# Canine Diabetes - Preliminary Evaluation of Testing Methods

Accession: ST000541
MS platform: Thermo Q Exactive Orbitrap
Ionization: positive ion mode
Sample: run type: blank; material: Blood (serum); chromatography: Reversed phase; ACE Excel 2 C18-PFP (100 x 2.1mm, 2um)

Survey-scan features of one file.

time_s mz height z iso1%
655 82.0221 5.3e5 - -
655 261.1090 3.0e5 1 17
655 83.5168 2.1e5 - -
655 73.5316 1.4e5 - -
655 171.1376 9.6e4 - -
655 101.9254 1.0e5 - -
655 102.1413 1.0e5 - -
656 235.1135 1.8e5 - -
656 234.1130 9.2e4 - -
656 348.2734 2.3e5 1 20
656 99.0137 1.3e5 - -
657 313.2363 5.7e5 1 20
657 226.6287 3.7e5 - -
657 82.5371 2.8e5 - -
657 213.6000 1.3e5 2 29
657 139.1115 1.3e5 - -
657 163.1113 1.1e5 - -
657 410.2200 1.0e5 - -
657 77.9985 9.4e4 - -
658 73.5316 1.4e5 - -
658 387.2729 1.3e5 - -
658 366.2841 1.8e5 1 25
658 95.0438 2.4e5 - -
658 91.5044 3.2e5 - -
658 335.1594 3.0e5 1 20
658 89.0081 2.1e5 - -
658 371.2395 1.2e5 1 23
658 279.0969 2.5e5 1 15
658 83.5168 1.9e5 - -
659 70.0125 6.3e5 - -
659 231.1584 1.1e5 - -
659 213.1479 9.4e4 - -
659 385.1823 8.9e4 - -
659 176.0828 8.8e4 - -
659 82.0221 5.2e5 - -
659 102.0070 2.7e5 - -
660 92.5223 3.1e5 - -
660 83.5168 2.1e5 - -
660 82.0221 4.9e5 - -
661 91.5044 3.2e5 - -
661 102.1415 1.1e5 - -
661 73.5316 1.4e5 - -
661 89.0081 2.0e5 - -
662 73.5316 1.4e5 - -
662 261.1090 6.0e5 1 15
662 239.1271 1.5e5 1 9
662 89.0080 1.9e5 - -
663 163.0387 2.8e5 1 11
663 195.0647 1.3e5 - -
663 92.5223 2.8e5 - -
663 222.1189 2.8e5 2 27
663 84.0637 3.6e5 - -
663 95.0438 2.6e5 - -
663 73.5316 1.5e5 - -
663 185.1165 1.6e5 - -
664 295.2259 6.2e5 1 21
664 89.0081 1.8e5 - -
664 213.6000 1.8e5 - -
664 235.1133 1.7e5 2 28
664 79.0177 1.6e5 - -
664 327.1405 3.6e5 1 17
664 348.2735 3.6e5 1 21
664 385.1831 1.3e5 1 28
664 286.9571 8.6e4 - -
665 195.1739 2.5e5 1 15
665 102.1412 1.4e5 - -
665 405.2837 5.8e5 1 25
665 82.0220 4.2e5 - -
665 177.1634 1.1e5 - -
665 199.1688 1.7e5 - -
665 387.2730 1.4e5 1 28
665 101.9252 1.2e5 - -
666 82.0220 4.5e5 - -
666 83.5168 1.7e5 - -
666 73.5316 1.4e5 - -
666 95.0438 3.0e5 - -
666 616.4622 2.0e5 - -
666 99.0138 1.4e5 - -
666 79.0178 1.4e5 - -
666 92.5223 2.7e5 - -
666 89.0081 2.4e5 - -
666 90.0085 8.6e4 - -
667 73.5316 1.4e5 - -
667 82.0191 9.9e4 - -
667 82.5371 2.8e5 - -
667 79.0178 1.9e5 - -
668 82.0221 5.3e5 - -
668 94.0649 9.2e4 - -
668 77.9985 8.7e4 - -
668 102.0072 2.6e5 - -
668 172.1691 1.0e5 - -
668 91.5044 3.5e5 - -
668 309.1437 2.9e5 1 24
668 89.0080 2.0e5 - -
668 83.5168 1.9e5 - -
668 73.5316 1.3e5 - -
668 192.0652 1.0e5 - -
668 223.0630 9.8e4 - -
669 181.0403 2.3e5 2 29
669 82.5371 2.2e5 - -
